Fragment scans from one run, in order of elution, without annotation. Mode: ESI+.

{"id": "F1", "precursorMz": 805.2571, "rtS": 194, "data": {"177.054": 153,"179.037": 125,"253.085": 270,"255.062": 174,"270.089": 270,"283.096": 368,"329.103": 1000,"330.113": 184,"497.144": 251,"803.458": 247}}

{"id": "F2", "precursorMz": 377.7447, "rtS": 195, "data": {"80.049": 335,"89.056": 491,"98.970": 200,"103.073": 644,"133.082": 1000,"146.030": 204,"147.096": 261,"187.147": 213,"228.149": 248,"375.235": 748}}

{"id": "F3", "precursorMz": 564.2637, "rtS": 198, "data": {"177.052": 670,"207.067": 340,"239.166": 355,"255.064": 1000,"303.146": 222,"308.091": 857,"318.091": 251,"417.119": 517,"546.278": 232,"561.333": 310}}

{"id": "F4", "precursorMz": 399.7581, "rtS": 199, "data": {"89.056": 1000,"103.073": 378,"118.080": 201,"133.084": 580,"147.099": 453,"155.097": 280,"177.114": 514,"221.137": 332,"317.056": 327,"347.079": 210}}

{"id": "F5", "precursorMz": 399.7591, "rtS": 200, "data": {"89.056": 414,"103.072": 1000,"133.083": 793,"147.110": 191,"151.084": 259,"155.097": 144,"166.089": 302,"177.112": 673,"199.126": 371,"221.140": 180}}

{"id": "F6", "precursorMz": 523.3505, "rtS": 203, "data": {"93.067": 406,"127.036": 396,"135.114": 1000,"136.117": 386,"145.050": 502,"177.058": 701,"289.052": 710,"307.260": 944,"323.261": 589,"481.240": 756}}

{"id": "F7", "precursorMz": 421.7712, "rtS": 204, "data": {"89.055": 1000,"103.072": 831,"133.083": 624,"146.094": 242,"147.101": 271,"155.099": 262,"177.111": 738,"199.127": 233,"221.137": 496,"419.266": 303}}

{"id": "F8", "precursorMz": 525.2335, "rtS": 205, "data": {"109.100": 148,"135.117": 201,"175.042": 153,"289.048": 153,"289.249": 151,"307.262": 187,"325.279": 199,"481.234": 277,"523.310": 614,"525.234": 1000}}

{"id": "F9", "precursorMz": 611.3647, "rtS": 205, "data": {"121.099": 363,"123.115": 498,"165.124": 344,"207.065": 625,"289.255": 378,"291.270": 678,"307.260": 513,"309.277": 738,"327.288": 1000,"328.295": 322}}

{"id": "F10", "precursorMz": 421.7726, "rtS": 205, "data": {"89.056": 688,"103.072": 1000,"133.086": 703,"147.098": 446,"155.097": 256,"177.111": 654,"184.120": 239,"221.144": 405,"243.146": 180,"297.056": 239}}

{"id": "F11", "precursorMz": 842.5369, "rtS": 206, "data": {"161.065": 182,"177.046": 212,"291.166": 178,"355.119": 203,"395.164": 174,"527.189": 178,"581.281": 153,"825.498": 326,"839.374": 178,"842.530": 1000}}

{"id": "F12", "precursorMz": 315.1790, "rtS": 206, "data": {"79.051": 80,"105.030": 61,"119.083": 66,"133.092": 66,"149.062": 130,"163.040": 52,"237.105": 54,"302.052": 54,"313.129": 71,"315.179": 1000}}

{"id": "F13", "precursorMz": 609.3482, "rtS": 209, "data": {"123.116": 274,"207.062": 184,"271.240": 205,"288.239": 173,"289.255": 471,"301.069": 184,"307.264": 1000,"308.265": 367,"325.275": 362,"327.290": 260}}

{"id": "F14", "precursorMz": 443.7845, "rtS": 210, "data": {"89.055": 911,"103.074": 676,"133.084": 526,"147.100": 453,"177.111": 1000,"199.125": 356,"221.135": 413,"265.164": 522,"286.106": 247,"441.082": 381}}

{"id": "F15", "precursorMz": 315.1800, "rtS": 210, "data": {"108.074": 57,"161.000": 55,"162.053": 84,"172.114": 55,"235.044": 88,"269.111": 63,"312.809": 63,"313.160": 126,"313.205": 76,"315.179": 1000}}

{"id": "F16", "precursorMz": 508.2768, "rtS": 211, "data": {"119.082": 213,"121.063": 164,"121.097": 160,"145.023": 178,"156.092": 160,"177.054": 1000,"204.182": 187,"311.151": 507,"329.161": 209,"487.262": 196}}

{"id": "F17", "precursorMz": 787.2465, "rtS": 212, "data": {"153.017": 391,"165.090": 156,"183.027": 191,"252.080": 268,"279.068": 205,"311.093": 1000,"312.095": 290,"479.132": 601,"480.138": 235,"785.445": 191}}

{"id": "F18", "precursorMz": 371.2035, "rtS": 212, "data": {"103.037": 46,"142.966": 44,"159.005": 72,"159.027": 51,"207.070": 51,"243.102": 55,"298.151": 56,"325.156": 46,"353.065": 137,"371.208": 1000}}

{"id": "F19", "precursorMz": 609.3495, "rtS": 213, "data": {"81.065": 150,"151.111": 171,"165.127": 117,"207.062": 155,"289.254": 284,"290.262": 116,"307.266": 1000,"308.266": 204,"325.273": 293,"343.291": 138}}

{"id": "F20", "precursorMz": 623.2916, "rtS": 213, "data": {"93.064": 66,"145.099": 47,"147.114": 67,"171.118": 66,"207.136": 131,"281.175": 1000,"282.182": 261,"299.187": 335,"300.190": 100,"307.265": 78}}

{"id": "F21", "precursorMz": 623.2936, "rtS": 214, "data": {"147.116": 41,"161.133": 31,"171.117": 65,"189.129": 33,"207.137": 172,"281.176": 1000,"282.180": 195,"299.188": 499,"300.190": 99,"323.263": 43}}

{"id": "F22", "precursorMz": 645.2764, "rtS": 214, "data": {"257.153": 18,"282.181": 22,"303.131": 35,"331.128": 24,"347.092": 19,"483.221": 110,"484.230": 40,"642.258": 23,"642.778": 42,"645.276": 1000}}

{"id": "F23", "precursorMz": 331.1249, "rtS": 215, "data": {"130.999": 286,"149.010": 181,"158.998": 111,"177.006": 101,"187.080": 156,"219.016": 101,"250.096": 502,"299.118": 264,"329.169": 98,"331.125": 1000}}

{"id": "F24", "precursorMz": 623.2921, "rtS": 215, "data": {"161.132": 30,"163.058": 33,"171.115": 40,"207.137": 134,"281.175": 1000,"282.180": 164,"299.185": 360,"300.190": 96,"307.266": 34,"323.263": 52}}

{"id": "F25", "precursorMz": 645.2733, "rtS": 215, "data": {"243.111": 73,"283.181": 56,"285.129": 55,"303.134": 75,"331.120": 36,"347.089": 45,"377.159": 42,"483.220": 154,"643.266": 36,"645.273": 1000}}

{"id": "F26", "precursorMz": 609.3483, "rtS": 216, "data": {"123.113": 292,"207.065": 505,"271.235": 298,"289.255": 1000,"305.253": 536,"307.265": 1000,"308.270": 426,"323.261": 433,"325.271": 464,"606.411": 451}}

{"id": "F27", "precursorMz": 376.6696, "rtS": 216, "data": {"116.049": 34,"256.105": 34,"259.117": 34,"265.118": 34,"292.132": 59,"303.138": 61,"340.655": 93,"354.657": 231,"355.154": 142,"376.671": 1000}}

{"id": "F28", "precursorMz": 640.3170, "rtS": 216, "data": {"178.058": 117,"207.064": 121,"207.136": 133,"250.098": 200,"281.176": 1000,"282.180": 271,"299.188": 450,"311.147": 126,"377.174": 112,"443.230": 138}}

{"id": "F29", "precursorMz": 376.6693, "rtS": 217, "data": {"248.999": 51,"271.097": 66,"292.122": 99,"326.145": 73,"340.652": 59,"341.155": 118,"354.654": 451,"355.150": 74,"357.174": 44,"376.668": 1000}}

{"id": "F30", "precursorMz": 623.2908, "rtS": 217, "data": {"133.098": 144,"177.053": 146,"207.138": 354,"273.107": 123,"281.176": 1000,"282.192": 118,"283.111": 134,"299.183": 461,"307.265": 144,"621.265": 127}}

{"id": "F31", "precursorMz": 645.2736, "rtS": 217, "data": {"293.069": 130,"303.131": 179,"376.667": 225,"377.680": 154,"470.172": 136,"484.227": 123,"601.298": 111,"627.200": 127,"643.296": 142,"645.271": 1000}}

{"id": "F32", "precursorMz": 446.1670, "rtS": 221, "data": {"85.024": 92,"103.075": 66,"109.027": 85,"127.035": 203,"133.047": 1000,"133.087": 113,"145.047": 343,"187.064": 128,"277.094": 147,"368.134": 75}}

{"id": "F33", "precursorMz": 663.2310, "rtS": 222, "data": {"93.065": 256,"121.097": 664,"127.036": 130,"149.094": 1000,"150.099": 218,"217.058": 149,"247.058": 179,"334.104": 134,"416.390": 145,"661.238": 164}}

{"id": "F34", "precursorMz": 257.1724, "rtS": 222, "data": {"111.041": 46,"133.054": 58,"179.140": 53,"223.169": 63,"239.140": 51,"240.168": 58,"240.218": 63,"245.092": 53,"257.170": 1000}}

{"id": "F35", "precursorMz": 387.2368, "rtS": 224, "data": {"118.088": 13,"121.098": 13,"173.130": 10,"207.060": 22,"266.127": 11,"269.138": 23,"368.334": 11,"385.122": 11,"385.220": 13,"387.237": 1000}}

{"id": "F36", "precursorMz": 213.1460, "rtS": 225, "data": {"147.113": 31,"149.942": 100,"195.122": 127,"213.144": 1000}}

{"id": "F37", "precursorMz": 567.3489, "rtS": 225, "data": {"224.101": 228,"242.077": 193,"265.088": 180,"283.269": 193,"315.186": 180,"318.096": 211,"327.117": 184,"327.204": 180,"355.210": 373,"567.354": 1000}}

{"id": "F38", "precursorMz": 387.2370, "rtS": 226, "data": {"131.035": 13,"251.196": 13,"263.032": 13,"269.140": 39,"296.177": 12,"303.157": 14,"383.366": 13,"385.226": 16,"385.267": 13,"387.237": 1000}}

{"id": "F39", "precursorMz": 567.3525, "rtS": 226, "data": {"95.083": 231,"121.095": 201,"224.100": 227,"300.163": 210,"327.216": 253,"351.257": 197,"355.197": 218,"454.271": 227,"564.258": 223,"567.354": 1000}}

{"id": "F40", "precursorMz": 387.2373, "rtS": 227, "data": {"155.101": 18,"177.056": 23,"193.085": 20,"254.093": 20,"269.140": 18,"293.199": 20,"345.058": 17,"367.175": 19,"377.092": 20,"387.238": 1000}}

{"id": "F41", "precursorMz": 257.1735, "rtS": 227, "data": {"98.975": 70,"121.101": 85,"167.105": 103,"174.056": 65,"203.181": 103,"207.035": 70,"214.050": 76,"226.125": 94,"237.099": 67,"257.175": 1000}}

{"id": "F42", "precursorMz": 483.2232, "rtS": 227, "data": {"93.062": 93,"119.082": 135,"121.098": 173,"159.026": 102,"167.109": 209,"311.151": 214,"312.157": 138,"441.688": 93,"476.849": 107,"483.224": 1000}}

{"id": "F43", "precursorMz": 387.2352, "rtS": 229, "data": {"103.053": 114,"145.003": 114,"225.070": 117,"243.159": 121,"261.029": 91,"271.092": 114,"316.059": 99,"341.181": 121,"362.150": 99,"387.232": 1000}}

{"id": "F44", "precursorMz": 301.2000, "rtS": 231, "data": {"177.125": 69,"187.154": 88,"202.077": 57,"213.006": 71,"231.100": 93,"241.107": 59,"255.098": 78,"259.170": 102,"278.146": 62,"301.201": 1000}}

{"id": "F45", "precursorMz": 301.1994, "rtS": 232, "data": {"107.083": 101,"129.102": 85,"178.051": 110,"207.139": 60,"213.022": 60,"234.991": 107,"244.103": 90,"276.125": 96,"299.187": 71,"301.198": 1000}}

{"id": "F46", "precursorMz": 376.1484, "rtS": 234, "data": {"121.031": 74,"130.065": 196,"170.060": 126,"228.009": 50,"237.066": 53,"252.091": 94,"314.128": 71,"353.149": 76,"373.997": 58,"376.149": 1000}}

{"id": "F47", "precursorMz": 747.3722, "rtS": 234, "data": {"383.678": 1000,"384.174": 168,"384.679": 119,"609.300": 110,"704.374": 106,"722.385": 121,"723.392": 110,"728.400": 157,"732.361": 204,"747.376": 316}}

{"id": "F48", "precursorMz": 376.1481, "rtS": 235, "data": {"130.062": 249,"131.063": 50,"170.057": 69,"216.025": 51,"223.080": 38,"258.113": 41,"327.140": 72,"359.088": 37,"367.141": 71,"376.148": 1000}}

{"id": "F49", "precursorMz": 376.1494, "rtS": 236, "data": {"86.094": 24,"130.062": 203,"189.008": 25,"249.097": 23,"269.084": 20,"296.123": 20,"317.775": 20,"321.099": 20,"362.151": 28,"376.149": 1000}}

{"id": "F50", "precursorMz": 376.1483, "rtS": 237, "data": {"121.094": 49,"130.062": 298,"193.079": 46,"244.065": 63,"268.103": 44,"307.120": 60,"338.142": 49,"346.695": 46,"362.150": 60,"376.148": 1000}}

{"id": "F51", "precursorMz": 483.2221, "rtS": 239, "data": {"145.054": 88,"187.146": 120,"215.180": 95,"216.187": 157,"233.201": 93,"367.741": 93,"404.665": 88,"474.126": 90,"481.257": 150,"483.221": 1000}}

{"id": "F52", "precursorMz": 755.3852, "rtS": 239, "data": {"165.091": 1000,"177.052": 109,"338.246": 106,"345.058": 112,"346.070": 165,"347.070": 154,"444.142": 148,"489.323": 222,"490.336": 187,"507.328": 181}}

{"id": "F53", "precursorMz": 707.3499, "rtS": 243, "data": {"113.057": 174,"273.187": 220,"291.197": 858,"347.231": 216,"349.241": 411,"350.240": 316,"365.233": 958,"366.237": 245,"367.244": 271,"383.243": 1000}}

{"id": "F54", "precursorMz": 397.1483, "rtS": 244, "data": {"105.062": 96,"121.061": 93,"209.132": 93,"217.163": 110,"221.149": 86,"271.171": 89,"313.021": 86,"325.135": 161,"395.255": 113,"397.148": 1000}}

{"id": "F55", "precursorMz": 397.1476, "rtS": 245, "data": {"129.085": 64,"191.038": 71,"207.149": 78,"250.079": 73,"269.170": 61,"325.079": 61,"325.129": 235,"335.115": 105,"347.683": 73,"397.147": 1000}}

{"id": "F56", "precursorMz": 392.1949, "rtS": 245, "data": {"83.045": 149,"99.039": 1000,"115.072": 75,"199.109": 118,"202.099": 137,"207.063": 86,"233.014": 94,"284.855": 184,"331.073": 78,"390.199": 86}}

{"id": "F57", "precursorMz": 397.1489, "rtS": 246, "data": {"111.005": 81,"117.089": 73,"173.021": 76,"186.053": 99,"251.125": 83,"259.063": 81,"305.129": 76,"325.128": 197,"367.148": 114,"397.152": 1000}}

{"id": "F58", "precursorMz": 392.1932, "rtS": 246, "data": {"99.042": 1000,"100.043": 155,"163.077": 95,"171.063": 315,"204.028": 129,"239.048": 159,"275.114": 116,"375.163": 134,"385.157": 116,"390.149": 108}}

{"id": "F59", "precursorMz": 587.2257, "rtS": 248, "data": {"117.067": 189,"118.067": 83,"159.116": 1000,"177.127": 388,"178.129": 143,"207.062": 103,"371.147": 91,"389.162": 337,"407.172": 81,"587.224": 80}}

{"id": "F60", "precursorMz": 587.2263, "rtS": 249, "data": {"117.063": 139,"159.115": 1000,"160.123": 114,"177.128": 569,"339.167": 196,"371.152": 294,"389.162": 259,"390.168": 112,"407.168": 110,"587.235": 202}}

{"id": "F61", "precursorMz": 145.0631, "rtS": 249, "data": {"84.956": 63,"103.051": 60,"109.100": 108,"110.104": 67,"117.067": 198,"121.966": 75,"127.108": 96,"145.064": 1000}}

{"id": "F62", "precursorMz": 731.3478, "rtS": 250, "data": {"128.040": 65,"161.094": 116,"207.072": 85,"225.104": 76,"273.253": 61,"582.222": 78,"671.283": 87,"728.390": 70,"729.442": 67,"731.349": 1000}}

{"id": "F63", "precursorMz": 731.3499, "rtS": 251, "data": {"175.094": 92,"207.069": 119,"224.159": 87,"269.177": 145,"390.404": 90,"449.331": 148,"483.215": 106,"645.283": 127,"727.324": 106,"731.343": 1000}}

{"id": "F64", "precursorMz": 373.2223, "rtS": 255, "data": {"81.065": 72,"117.067": 67,"133.061": 62,"146.086": 89,"196.042": 93,"200.061": 77,"211.055": 251,"313.207": 93,"371.245": 144,"373.224": 1000}}

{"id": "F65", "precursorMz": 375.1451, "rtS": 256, "data": {"150.030": 243,"164.080": 123,"178.026": 132,"191.067": 228,"196.035": 333,"211.060": 895,"218.191": 117,"371.054": 117,"373.226": 883,"375.148": 1000}}

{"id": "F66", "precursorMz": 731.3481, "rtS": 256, "data": {"125.086": 118,"175.039": 128,"190.060": 93,"207.065": 251,"221.078": 381,"274.135": 96,"369.119": 111,"431.186": 111,"728.355": 140,"731.348": 1000}}

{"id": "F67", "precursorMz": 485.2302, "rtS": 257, "data": {"117.066": 141,"135.079": 117,"159.116": 302,"175.107": 178,"177.130": 144,"203.181": 138,"323.191": 396,"324.184": 201,"425.261": 138,"485.231": 1000}}

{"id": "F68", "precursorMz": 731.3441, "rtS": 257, "data": {"175.036": 49,"207.064": 166,"221.082": 144,"257.100": 63,"365.100": 50,"569.301": 57,"641.315": 90,"719.367": 59,"729.337": 67,"731.343": 1000}}

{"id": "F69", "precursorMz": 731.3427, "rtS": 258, "data": {"175.126": 73,"207.067": 118,"221.077": 63,"347.084": 94,"365.099": 54,"407.257": 78,"569.294": 140,"728.354": 56,"729.332": 58,"731.350": 1000}}

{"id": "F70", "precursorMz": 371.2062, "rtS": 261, "data": {"130.999": 65,"147.077": 59,"244.100": 136,"252.075": 148,"275.329": 65,"293.142": 53,"325.138": 150,"333.108": 53,"345.127": 63,"371.206": 1000}}

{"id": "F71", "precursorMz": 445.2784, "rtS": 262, "data": {"85.061": 13,"115.074": 13,"145.102": 12,"176.135": 11,"233.164": 15,"293.132": 13,"345.063": 14,"374.169": 14,"443.258": 67,"445.279": 1000}}

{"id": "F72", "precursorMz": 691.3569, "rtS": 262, "data": {"131.084": 72,"177.128": 93,"179.146": 77,"269.175": 1000,"270.178": 187,"285.169": 67,"349.241": 91,"413.229": 147,"431.233": 138,"511.291": 76}}

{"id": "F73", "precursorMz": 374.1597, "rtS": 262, "data": {"165.046": 186,"286.090": 305,"293.139": 212,"317.064": 301,"325.126": 1000,"333.121": 212,"342.076": 339,"345.073": 237,"372.206": 758,"374.161": 813}}

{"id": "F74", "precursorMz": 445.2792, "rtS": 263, "data": {"101.102": 13,"156.092": 10,"175.131": 15,"176.142": 11,"217.053": 11,"230.081": 10,"426.351": 11,"443.181": 18,"443.265": 25,"445.279": 1000}}

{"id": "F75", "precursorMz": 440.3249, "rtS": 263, "data": {"115.072": 540,"117.090": 910,"175.130": 1000,"231.162": 392,"233.159": 223,"233.180": 419,"289.205": 260,"397.092": 392,"425.308": 181,"440.325": 947}}

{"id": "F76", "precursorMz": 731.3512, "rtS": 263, "data": {"130.999": 53,"180.092": 63,"207.066": 126,"349.184": 66,"355.126": 63,"569.296": 141,"570.292": 114,"729.277": 68,"729.360": 54,"731.351": 1000}}

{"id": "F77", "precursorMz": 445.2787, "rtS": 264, "data": {"150.092": 13,"177.054": 12,"241.043": 12,"271.085": 13,"283.043": 12,"291.099": 14,"313.157": 15,"325.119": 14,"443.274": 13,"445.278": 1000}}

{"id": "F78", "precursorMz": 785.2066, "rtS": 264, "data": {"244.084": 64,"381.063": 124,"382.071": 69,"395.217": 64,"396.084": 270,"397.090": 224,"399.081": 66,"411.106": 1000,"412.110": 240,"619.240": 73}}

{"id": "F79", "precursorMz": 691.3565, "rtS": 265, "data": {"159.115": 64,"177.124": 155,"269.176": 1000,"270.177": 171,"339.175": 59,"349.236": 143,"367.248": 68,"413.215": 103,"431.229": 89,"511.293": 84}}

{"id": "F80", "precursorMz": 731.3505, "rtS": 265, "data": {"244.099": 32,"269.175": 20,"270.181": 16,"369.263": 18,"457.207": 29,"569.294": 117,"570.295": 47,"728.361": 21,"729.330": 28,"731.348": 1000}}

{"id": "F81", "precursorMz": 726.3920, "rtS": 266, "data": {"255.161": 293,"269.175": 1000,"270.182": 319,"287.188": 224,"349.237": 665,"351.087": 688,"569.302": 257,"723.377": 329,"724.378": 303,"726.384": 415}}

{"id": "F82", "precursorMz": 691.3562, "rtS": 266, "data": {"85.025": 79,"121.098": 83,"147.079": 85,"159.113": 175,"180.146": 90,"269.175": 1000,"271.151": 98,"271.175": 100,"349.239": 156,"689.341": 117}}

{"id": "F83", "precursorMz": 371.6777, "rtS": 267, "data": {"242.104": 34,"285.142": 40,"298.155": 39,"307.152": 36,"312.143": 39,"340.662": 32,"343.082": 141,"349.662": 119,"350.168": 44,"371.677": 1000}}

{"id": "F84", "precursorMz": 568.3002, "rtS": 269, "data": {"97.060": 94,"99.041": 1000,"231.127": 210,"283.090": 99,"347.176": 134,"347.209": 139,"395.119": 156,"442.662": 105,"553.266": 122,"568.292": 565}}

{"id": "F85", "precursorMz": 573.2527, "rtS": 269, "data": {"81.033": 30,"99.040": 40,"139.116": 32,"177.060": 49,"270.089": 42,"275.100": 31,"479.695": 31,"570.295": 50,"571.303": 32,"573.252": 1000}}

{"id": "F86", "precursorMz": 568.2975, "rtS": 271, "data": {"99.041": 1000,"177.060": 67,"182.041": 56,"303.147": 66,"321.247": 83,"347.166": 121,"359.176": 66,"551.277": 66,"565.385": 83,"568.290": 342}}

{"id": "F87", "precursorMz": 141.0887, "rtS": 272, "data": {"79.051": 71,"81.036": 54,"81.066": 1000,"109.061": 831,"127.074": 102,"141.090": 961}}

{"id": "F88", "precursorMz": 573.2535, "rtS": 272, "data": {"117.089": 101,"137.098": 79,"306.122": 76,"348.026": 103,"524.244": 81,"570.290": 164,"570.325": 110,"571.278": 85,"571.314": 85,"573.255": 1000}}

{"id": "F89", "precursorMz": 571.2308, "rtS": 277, "data": {"117.068": 90,"147.053": 68,"159.115": 224,"160.119": 44,"177.126": 118,"305.165": 49,"323.174": 245,"324.184": 97,"569.293": 398,"571.229": 1000}}

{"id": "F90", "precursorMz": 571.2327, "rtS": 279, "data": {"99.041": 134,"109.035": 107,"117.069": 129,"159.117": 249,"177.127": 123,"251.123": 96,"321.174": 99,"323.173": 437,"569.292": 710,"571.232": 1000}}

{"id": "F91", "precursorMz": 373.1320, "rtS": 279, "data": {"174.147": 201,"225.055": 195,"271.059": 201,"280.994": 201,"292.130": 329,"299.063": 255,"317.069": 255,"339.023": 242,"343.081": 597,"373.127": 1000}}

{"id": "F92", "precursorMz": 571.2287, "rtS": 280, "data": {"273.254": 70,"275.187": 76,"323.174": 201,"407.236": 72,"444.244": 76,"473.119": 68,"499.157": 68,"567.781": 72,"569.292": 1000,"571.235": 608}}

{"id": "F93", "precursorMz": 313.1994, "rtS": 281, "data": {"131.047": 64,"149.094": 39,"153.105": 37,"182.110": 46,"194.079": 55,"195.099": 53,"196.111": 62,"237.035": 37,"238.105": 36,"313.201": 1000}}

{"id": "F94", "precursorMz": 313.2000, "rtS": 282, "data": {"101.040": 39,"131.046": 73,"165.089": 26,"182.114": 39,"186.950": 43,"239.049": 28,"253.181": 27,"269.140": 27,"294.240": 28,"313.198": 1000}}

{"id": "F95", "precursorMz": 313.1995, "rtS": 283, "data": {"81.063": 27,"123.112": 29,"125.090": 42,"131.047": 49,"161.128": 35,"190.164": 40,"212.959": 29,"300.200": 35,"311.170": 34,"313.198": 1000}}

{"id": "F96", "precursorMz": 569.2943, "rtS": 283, "data": {"222.091": 27,"225.066": 20,"267.213": 20,"331.106": 27,"396.236": 32,"407.272": 25,"526.503": 43,"549.064": 21,"567.275": 39,"569.295": 1000}}

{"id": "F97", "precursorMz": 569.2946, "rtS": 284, "data": {"99.079": 21,"133.085": 22,"135.115": 23,"298.159": 21,"407.237": 18,"566.265": 25,"566.303": 22,"567.268": 28,"567.314": 21,"569.297": 1000}}

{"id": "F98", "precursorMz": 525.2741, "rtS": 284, "data": {"85.025": 152,"99.035": 100,"121.101": 112,"231.050": 168,"259.202": 215,"271.038": 115,"277.218": 1000,"278.215": 129,"365.161": 112,"391.229": 117}}

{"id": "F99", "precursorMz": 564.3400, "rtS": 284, "data": {"115.066": 460,"135.078": 437,"145.049": 391,"257.196": 793,"269.166": 678,"275.198": 862,"349.235": 1000,"367.256": 655,"389.175": 391,"399.240": 379}}

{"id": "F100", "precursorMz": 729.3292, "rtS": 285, "data": {"291.194": 38,"292.196": 31,"331.100": 37,"366.235": 30,"373.156": 35,"383.240": 37,"467.351": 64,"567.278": 126,"726.332": 47,"729.329": 1000}}

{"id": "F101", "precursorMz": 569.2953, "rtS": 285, "data": {"145.047": 102,"297.032": 133,"315.037": 121,"325.031": 258,"327.025": 128,"343.041": 123,"390.074": 114,"471.225": 100,"566.706": 114,"569.296": 1000}}

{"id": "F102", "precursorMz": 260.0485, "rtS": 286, "data": {"158.022": 137,"186.028": 171,"195.033": 281,"196.035": 149,"223.063": 390,"224.063": 656,"225.044": 1000,"226.044": 710,"227.025": 183,"260.046": 152}}

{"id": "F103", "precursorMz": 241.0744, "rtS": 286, "data": {"95.081": 77,"158.032": 82,"207.031": 196,"208.034": 87,"209.008": 143,"223.064": 208,"224.072": 114,"225.043": 1000,"226.041": 315,"227.037": 184}}

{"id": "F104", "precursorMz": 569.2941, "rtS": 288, "data": {"97.024": 93,"232.060": 68,"307.090": 47,"321.195": 48,"378.988": 47,"395.126": 51,"427.780": 53,"479.261": 81,"567.280": 96,"569.294": 1000}}

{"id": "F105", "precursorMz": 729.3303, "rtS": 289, "data": {"105.028": 55,"177.142": 82,"208.063": 64,"301.092": 62,"388.227": 70,"412.888": 76,"551.264": 60,"623.042": 64,"719.276": 62,"729.337": 1000}}

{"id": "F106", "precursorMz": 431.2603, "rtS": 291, "data": {"143.092": 105,"202.112": 62,"213.153": 62,"362.075": 73,"382.167": 58,"386.083": 60,"401.134": 68,"410.115": 73,"420.195": 60,"431.264": 1000}}

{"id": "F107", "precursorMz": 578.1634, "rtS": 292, "data": {"213.041": 69,"299.029": 98,"350.237": 67,"357.062": 108,"371.060": 466,"372.066": 67,"379.075": 106,"380.044": 76,"386.085": 422,"578.163": 1000}}

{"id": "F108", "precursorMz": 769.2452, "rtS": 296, "data": {"109.022": 21,"321.179": 23,"365.063": 79,"380.093": 31,"382.097": 27,"395.112": 1000,"395.232": 29,"396.118": 301,"397.127": 290,"398.131": 68}}

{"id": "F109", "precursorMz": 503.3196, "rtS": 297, "data": {"117.091": 28,"173.079": 32,"279.157": 40,"291.225": 31,"335.100": 27,"386.143": 29,"446.295": 43,"461.392": 28,"501.299": 144,"503.319": 1000}}

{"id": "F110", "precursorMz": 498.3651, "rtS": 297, "data": {"117.088": 527,"159.115": 158,"165.103": 141,"175.132": 450,"177.120": 138,"233.173": 117,"268.032": 124,"481.342": 228,"483.353": 168,"498.367": 1000}}

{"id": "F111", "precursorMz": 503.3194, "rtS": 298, "data": {"107.084": 20,"119.049": 15,"177.138": 15,"187.146": 17,"369.227": 15,"409.061": 16,"473.742": 21,"500.346": 17,"500.376": 18,"503.321": 1000}}

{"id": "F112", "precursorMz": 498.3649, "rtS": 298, "data": {"115.074": 156,"173.105": 113,"175.132": 625,"233.179": 564,"289.210": 119,"349.281": 122,"406.275": 116,"445.316": 125,"449.210": 113,"498.366": 1000}}

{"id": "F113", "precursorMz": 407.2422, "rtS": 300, "data": {"131.077": 33,"217.113": 40,"281.126": 35,"353.153": 41,"365.101": 36,"367.092": 38,"405.129": 34,"405.164": 59,"405.225": 634,"407.241": 1000}}

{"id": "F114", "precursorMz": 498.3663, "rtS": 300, "data": {"97.060": 169,"115.072": 500,"117.088": 409,"175.133": 595,"233.177": 216,"234.181": 122,"291.206": 128,"427.133": 125,"481.344": 213,"498.360": 1000}}

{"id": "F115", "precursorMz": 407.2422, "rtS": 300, "data": {"95.042": 39,"99.039": 34,"149.062": 27,"197.077": 43,"241.036": 29,"367.079": 45,"385.899": 46,"405.135": 26,"405.226": 361,"407.245": 1000}}

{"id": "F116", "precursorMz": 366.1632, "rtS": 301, "data": {"107.081": 181,"121.099": 148,"158.994": 173,"173.132": 151,"219.019": 195,"261.027": 231,"277.215": 393,"321.048": 247,"357.156": 1000,"357.660": 267}}

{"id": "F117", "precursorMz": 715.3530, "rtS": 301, "data": {"319.098": 26,"351.249": 31,"352.259": 30,"353.254": 35,"493.148": 31,"549.219": 29,"553.304": 160,"712.368": 25,"713.850": 49,"715.352": 1000}}

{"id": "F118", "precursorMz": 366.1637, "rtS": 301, "data": {"189.006": 152,"191.020": 122,"277.217": 432,"278.233": 176,"293.056": 223,"311.059": 253,"321.054": 294,"324.132": 182,"357.156": 1000,"357.655": 172}}

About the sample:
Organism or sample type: Citrus sinensis
Mass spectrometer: maXis 4G
Extract: ethanol (100%)
Material: leaf
Dataset: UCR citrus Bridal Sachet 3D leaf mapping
